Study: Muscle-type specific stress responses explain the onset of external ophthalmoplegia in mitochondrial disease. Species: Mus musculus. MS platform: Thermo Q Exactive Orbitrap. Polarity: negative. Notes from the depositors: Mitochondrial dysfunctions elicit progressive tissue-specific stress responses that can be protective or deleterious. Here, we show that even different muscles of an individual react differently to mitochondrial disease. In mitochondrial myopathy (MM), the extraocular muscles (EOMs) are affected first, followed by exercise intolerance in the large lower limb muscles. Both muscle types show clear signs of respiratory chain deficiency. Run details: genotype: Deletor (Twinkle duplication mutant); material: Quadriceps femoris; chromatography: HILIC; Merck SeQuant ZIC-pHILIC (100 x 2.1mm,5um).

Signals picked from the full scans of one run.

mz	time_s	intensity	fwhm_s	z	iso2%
151.061	515	1.4e6	13	-	-
300.860	515	1.1e6	45	-	-
237.865	515	5.2e5	56	-	-
698.690	515	4.5e5	13	-	-
121.030	516	9.6e5	69	-	-
337.821	516	3.9e5	30	-	-
227.202	516	3.5e5	15	-	-
156.914	517	9.4e5	45	-	-
199.909	517	5.1e5	59	-	-
338.816	518	1.9e6	56	-	-
254.872	518	1.7e6	70	-	-
140.979	518	7.4e5	45	-	-
538.728	518	7.3e5	53	-	-
340.814	518	3.1e5	8	-	-
80.917	521	8.1e5	12	-	-
294.826	521	8.0e5	29	-	-
320.041	521	5.6e5	12	-	-
419.996	521	3.8e5	7	-	-
467.774	521	3.0e5	12	-	-
115.040	521	2.3e5	14	-	-
59.014	522	2.7e6	16	-	-
586.097	522	2.5e6	10	1	-
78.919	522	6.2e5	13	-	-
161.953	522	5.3e5	49	-	-
676.644	522	3.3e5	17	-	-
61.006	523	8.6e6	6	-	-
292.544	523	3.7e6	12	-	-
438.772	523	1.5e6	39	-	-
624.054	523	1.1e6	10	-	-
134.047	523	4.4e5	12	-	-
218.914	523	4.1e5	34	-	-
282.085	524	2.4e6	12	1	-
574.687	524	5.4e5	31	-	-
162.954	524	3.4e5	44	-	-
455.891	525	9.8e5	12	-	-
293.046	525	6.1e5	12	-	-
360.862	525	5.1e5	52	-	-
432.737	525	2.7e5	12	-	-
273.989	526	2.2e6	10	-	-
355.935	526	1.9e6	12	-	-
260.906	526	1.9e6	73	-	-
119.002	526	1.2e6	77	-	-
317.979	526	1.1e6	12	-	-
430.740	526	5.9e5	34	-	-
512.685	526	5.7e5	52	-	-
638.687	526	5.3e5	33	-	-
736.646	526	4.9e5	24	-	-
275.987	526	4.7e5	12	-	-
493.847	526	3.5e5	10	-	-
712.602	526	2.8e5	10	-	-
218.023	528	7.5e6	12	1	-
141.974	528	1.5e6	63	-	-
94.981	528	1.1e6	49	-	-
498.774	528	9.9e5	43	-	-
600.729	528	3.3e5	27	-	-
437.777	528	3.0e5	27	-	-
555.848	529	4.5e5	9	-	-
612.643	529	4.2e5	21	-	-
240.857	529	4.2e5	19	-	-
59.997	529	3.2e5	22	-	-
357.933	529	3.1e5	13	-	-
200.904	530	2.0e6	74	-	-
698.690	530	3.2e5	12	-	-
103.041	530	2.5e5	7	-	-
336.818	531	6.6e6	65	-	-
238.859	531	4.4e6	66	-	-
298.862	531	4.1e6	66	-	-
398.818	531	2.4e6	55	-	-
374.774	531	1.8e6	56	-	-
536.730	531	1.6e6	38	-	-
474.730	531	1.1e6	43	-	-
636.689	531	8.9e5	44	-	-
500.772	531	6.0e5	31	-	-
144.991	531	4.7e5	10	-	-
242.895	531	4.4e5	46	-	-
96.970	531	4.0e5	27	-	-
172.926	531	3.6e5	23	-	-
173.009	531	2.9e5	35	-	-
60.981	532	5.5e6	16	-	-
222.098	532	2.2e6	8	-	-
181.029	532	2.1e6	9	-	-
216.916	532	1.8e6	61	-	-
177.932	532	1.6e6	64	-	-
162.948	532	1.4e6	70	-	-
164.039	532	1.0e6	7	-	-
99.046	532	5.5e5	9	-	-
557.945	532	4.5e5	9	-	-
180.007	532	4.5e5	5	-	-
200.908	532	2.7e5	33	-	-
436.774	533	3.3e6	58	-	-
200.981	533	1.2e6	10	-	-
158.119	533	8.6e5	10	-	-
320.076	533	5.3e5	9	-	-
338.893	533	4.9e5	10	-	-
128.035	533	1.8e5	6	-	-
59.014	534	2.5e6	17	-	-
101.025	534	1.7e6	12	-	-
115.976	534	6.1e5	59	-	-
300.937	534	5.4e5	9	-	-
346.119	534	5.0e5	10	-	-
476.728	534	4.8e5	50	-	-
156.991	534	3.5e5	10	-	-
101.061	534	3.1e5	22	-	-
514.683	534	3.0e5	19	-	-
61.006	536	8.3e6	14	-	-
60.980	536	3.3e6	12	-	-
220.119	536	1.2e6	9	-	-
457.988	536	7.0e5	10	-	-
340.814	536	3.2e5	19	-	-
238.937	536	2.4e5	9	-	-
400.816	537	8.0e5	52	-	-
420.032	537	4.8e5	9	-	-
159.965	537	4.4e5	55	-	-
163.061	537	2.7e5	13	-	-
143.108	537	2.6e5	16	-	-
376.772	538	6.1e5	52	-	-
183.966	539	7.8e5	86	-	-
238.865	539	4.2e5	36	-	-
61.006	540	7.5e6	10	-	-
173.082	540	7.0e5	8	-	-
598.731	540	6.8e5	56	-	-
236.867	540	2.7e5	8	-	-
60.990	541	2.3e6	6	-	-
674.646	541	6.5e5	41	-	-
211.049	541	4.7e5	5	-	-
218.914	541	3.9e5	29	-	-
576.684	541	3.3e5	12	-	-
173.093	543	2.1e6	9	-	-
135.030	543	1.6e6	10	-	-
60.988	543	1.6e6	17	-	-
61.012	543	6.9e5	15	-	-
90.936	544	3.8e6	8	-	-
245.043	544	9.4e5	8	-	-
179.056	544	3.4e5	9	-	-
167.021	545	4.4e6	8	1	-
215.033	545	6.2e5	13	-	-
71.014	545	4.0e5	20	-	-
410.750	546	1.1e6	20	-	-
138.992	546	6.8e5	26	-	-
154.916	547	3.6e6	22	-	-
312.792	547	1.4e6	17	-	-
412.748	547	8.1e5	20	-	-
234.882	547	5.6e5	7	-	-
610.665	547	3.9e5	13	-	-
450.704	547	2.9e5	16	-	-
236.879	547	2.5e5	12	-	-
90.936	548	5.3e6	6	-	-
368.758	548	3.7e5	16	-	-
383.114	548	3.6e5	6	-	-
160.946	548	3.1e5	17	-	-
572.708	548	2.8e5	14	-	-
98.967	550	4.2e6	12	-	-
102.057	550	5.0e5	7	-	-
250.809	550	4.5e5	9	-	-
448.706	550	4.4e5	19	-	-
548.681	550	2.9e5	8	-	-
242.795	550	2.1e5	9	-	-
126.998	551	2.1e5	8	-	-
110.899	552	3.8e6	12	-	-
113.952	552	3.7e6	15	-	-
272.838	552	2.0e6	20	-	-
248.811	552	1.5e6	10	-	-
384.727	552	7.8e5	15	-	-
112.896	552	5.5e5	9	-	-
374.792	552	5.4e5	21	-	-
302.781	552	5.1e5	13	-	-
320.747	552	5.0e5	8	-	-
510.706	552	4.9e5	22	-	-
348.768	552	4.8e5	13	-	-
366.761	552	4.7e5	19	-	-
240.798	552	4.5e5	10	-	-
512.704	552	4.3e5	19	-	-
182.835	552	3.8e5	9	-	-
388.721	552	2.7e5	13	-	-
108.902	553	6.1e6	10	-	-
134.926	553	5.5e6	15	-	-
228.848	553	2.5e6	20	-	-
310.794	553	2.4e6	19	-	-
136.923	553	1.9e6	14	-	-
246.814	553	1.5e6	14	-	-
174.879	553	1.3e6	14	-	-
115.949	553	1.2e6	17	-	-
274.835	553	1.1e6	15	-	-
372.795	553	1.1e6	16	-	-
346.771	553	8.0e5	12	-	-
386.724	553	8.0e5	10	-	-
322.744	553	7.2e5	7	-	-
238.801	553	4.6e5	6	-	-
164.868	553	4.5e5	9	-	-
184.832	553	4.0e5	9	-	-
586.637	553	3.7e5	8	-	-
484.683	553	3.6e5	10	-	-
92.935	553	3.6e5	14	-	-
314.789	553	3.6e5	13	-	-
486.680	553	3.5e5	13	-	-
378.711	553	3.1e5	10	-	-
232.843	553	2.8e5	16	-	-
172.882	554	3.0e6	17	-	-
92.933	554	1.8e6	16	-	-
139.985	554	1.5e6	12	-	-
230.846	554	1.3e6	20	-	-
304.778	554	6.0e5	10	-	-
472.751	554	4.5e5	16	-	-
208.858	554	3.8e5	12	-	-
474.747	554	3.7e5	17	-	-
276.833	554	3.5e5	9	-	-
190.892	554	2.9e5	10	-	-
324.742	554	2.8e5	7	-	-
61.006	555	8.1e6	13	-	-
94.931	555	1.8e5	8	-	-
59.985	557	3.5e5	24	-	-
220.887	557	2.1e5	10	-	-
61.006	558	6.1e6	7	-	-
313.048	558	9.9e5	8	-	-
351.004	558	3.9e5	5	-	-
165.041	558	3.8e5	24	-	-
75.009	559	3.9e5	98	-	-
60.942	560	7.6e5	30	-	-
676.900	560	6.9e5	6	-	-
478.982	560	5.8e5	22	-	-
315.045	560	5.8e5	5	-	-
101.061	560	3.1e5	8	-	-
61.007	561	2.7e6	9	-	-
59.014	561	2.5e6	13	-	-
538.983	561	1.4e6	17	-	-
576.940	561	9.9e5	14	-	-
377.028	562	5.1e6	17	-	-
439.028	562	4.3e6	16	-	-
476.984	562	1.9e6	17	-	-
421.017	562	6.1e5	15	-	-
416.981	562	5.6e5	9	-	-
755.066	562	4.7e5	14	-	-
540.982	562	3.4e5	13	-	-
141.049	564	4.7e6	5	-	-
414.983	564	1.7e6	19	-	-
333.038	564	1.4e6	13	-	-
717.109	564	1.3e6	13	-	-
166.099	564	1.1e6	9	-	-
141.550	564	5.9e5	7	-	-
248.044	565	1.6e6	16	-	-
599.140	565	4.9e5	9	-	-
143.108	565	4.0e5	14	-	-
367.103	565	3.7e5	12	-	-
129.020	565	3.5e5	12	-	-
103.041	565	2.4e5	10	-	-
240.112	566	3.7e6	10	-	-
168.078	566	3.6e6	10	-	-
617.152	566	3.0e6	12	1	19
555.150	566	9.0e5	10	-	-
57.467	566	3.1e5	8	-	-
277.071	567	5.8e6	15	1	6
757.320	567	1.5e6	9	1	-
655.108	567	6.1e5	14	-	-
441.026	567	6.1e5	20	-	-
59.780	567	4.5e5	8	-	-
57.468	567	4.4e5	8	-	-
265.094	567	3.7e5	13	-	-
321.061	568	3.6e6	15	1	-
795.275	568	2.1e6	8	1	-
195.125	568	1.2e6	12	-	-
359.017	568	5.7e5	16	-	-
719.109	568	3.8e5	7	-	-
248.968	568	3.2e5	6	-	-
125.001	569	1.8e6	16	-	-
239.125	569	1.2e6	8	-	-
60.998	569	1.1e6	13	-	-
379.026	569	7.6e5	17	-	-
222.089	569	7.5e5	9	-	-
397.159	569	6.6e5	10	-	-
440.031	569	5.9e5	14	-	-
514.939	572	7.5e5	19	-	-
378.031	572	5.7e5	17	-	-
435.115	572	4.4e5	9	-	-
95.986	573	6.6e6	5	-	-
157.037	573	1.7e6	10	-	-
274.177	573	9.8e5	10	-	-
256.993	573	6.3e5	6	-	-
308.099	573	5.4e5	12	-	-
160.946	573	3.4e5	14	-	-
78.959	573	3.4e5	8	-	-
181.072	574	1.8e6	14	-	-
421.194	574	8.8e5	13	-	-
89.024	575	9.1e5	8	-	-
194.993	575	6.3e5	6	-	-
396.130	575	6.1e5	6	-	-
294.949	575	4.8e5	8	-	-
144.991	575	3.2e5	12	-	-
238.859	576	3.3e6	15	-	-
72.009	576	1.3e6	10	-	-
374.774	576	9.7e5	13	-	-
97.005	576	5.6e5	9	-	-
455.876	576	4.9e5	9	-	-
197.034	576	4.5e5	6	-	-
102.057	576	3.8e5	6	-	-
200.904	577	2.1e6	14	-	-
218.007	577	1.8e6	9	-	-
216.916	577	1.5e6	16	-	-
255.963	577	1.1e6	10	-	-
300.130	577	9.2e5	6	-	-
293.919	577	6.4e5	10	-	-
211.973	577	5.0e5	10	-	-
474.730	577	4.7e5	10	-	-
91.022	577	4.5e5	30	-	-
493.831	577	4.3e5	6	-	-
360.862	577	3.6e5	12	-	-
129.056	577	2.7e5	8	-	-
154.916	579	3.6e6	16	-	-
298.862	579	2.9e6	15	-	-
156.914	579	5.9e5	16	-	-
156.007	579	5.1e5	9	-	-
59.985	579	4.7e5	36	-	-
168.007	579	4.2e5	10	-	-
332.905	579	3.3e5	5	-	-
256.870	579	2.4e5	7	-	-
61.006	580	6.3e6	10	-	-
72.970	580	2.6e6	20	-	-
292.828	580	1.4e6	14	-	-
174.018	580	8.3e5	13	-	-
300.860	580	6.3e5	16	-	-
393.876	580	5.6e5	12	-	-
400.817	580	4.1e5	16	-	-
336.818	581	4.4e6	14	-	-
436.774	581	2.1e6	13	-	-
398.818	581	1.4e6	13	-	-
338.816	581	1.3e6	14	-	-
536.730	581	7.3e5	10	-	-
355.919	581	6.4e5	7	-	-
498.774	581	5.2e5	15	-	-
242.895	581	3.3e5	10	-	-
598.731	581	2.9e5	10	-	-
260.906	582	1.5e6	16	-	-
254.872	582	1.3e6	15	-	-
438.772	582	7.2e5	13	-	-
188.981	582	5.3e5	19	-	-
376.772	582	3.0e5	12	-	-
60.990	583	4.5e6	6	-	-
199.909	583	3.9e5	15	-	-
191.020	583	3.8e5	9	-	-
74.968	583	2.0e5	13	-	-
159.066	584	7.1e5	9	-	-
298.115	586	1.6e6	7	-	-
79.957	586	4.4e5	6	-	-
195.051	586	4.2e5	17	-	-
361.876	587	2.2e6	7	-	-
323.920	587	1.4e6	7	-	-
165.041	587	7.4e5	8	-	-
317.886	587	6.8e5	6	-	-
75.009	587	3.1e5	17	-	-
187.061	587	2.7e5	8	-	-
261.920	588	4.0e6	7	-	-
171.007	588	1.2e6	8	-	-
424.890	588	1.2e6	7	-	-
119.035	588	6.8e5	37	-	-
225.961	588	5.7e5	8	-	-
263.917	588	4.8e5	5	-	-
223.964	589	8.6e6	10	-	-
202.990	589	2.4e6	10	-	-
318.096	589	2.2e6	8	-	-
386.935	589	1.3e6	8	-	-
114.056	589	3.9e5	21	-	-
179.974	590	6.0e6	9	-	-
449.949	590	2.5e6	7	-	-
342.945	590	8.8e5	8	-	-
451.946	590	8.3e5	8	-	-
576.961	590	7.4e5	7	-	-
612.921	590	6.8e5	5	-	-
368.924	590	5.4e5	8	-	-
411.993	591	2.4e6	10	-	-
574.964	591	1.7e6	7	-	-
205.953	591	1.3e6	14	-	-
699.981	591	1.0e6	7	-	-
381.110	591	8.7e5	8	-	-
413.989	591	5.3e5	6	-	-
61.018	591	4.8e5	57	-	-
537.007	593	4.6e6	10	-	-
124.002	593	3.5e6	10	-	-
123.970	593	3.0e6	7	-	-
124.001	593	1.8e6	7	-	-
123.999	593	8.2e5	17	-	-
85.030	593	3.4e5	15	-	-
662.024	594	2.7e6	9	1	28
293.012	594	1.2e6	15	-	-
113.025	594	6.0e5	24	-	-
55.452	594	3.4e5	7	-	-
61.006	595	6.8e6	12	-	-
83.495	595	4.8e6	7	-	-
418.027	595	2.0e6	10	-	-
787.041	595	1.8e6	8	1	42
539.003	595	1.2e6	10	-	-
751.082	595	1.1e6	7	-	-
61.012	595	8.7e5	13	-	-
811.591	595	5.2e5	6	-	-
305.074	595	4.2e5	9	-	-
624.069	596	4.7e6	9	1	29
543.041	596	4.0e6	10	-	-
749.086	596	2.7e6	7	-	-
374.037	596	2.7e6	13	-	-
668.057	596	2.5e6	8	1	27
793.074	596	1.4e6	7	-	-
125.007	597	7.1e6	19	-	-
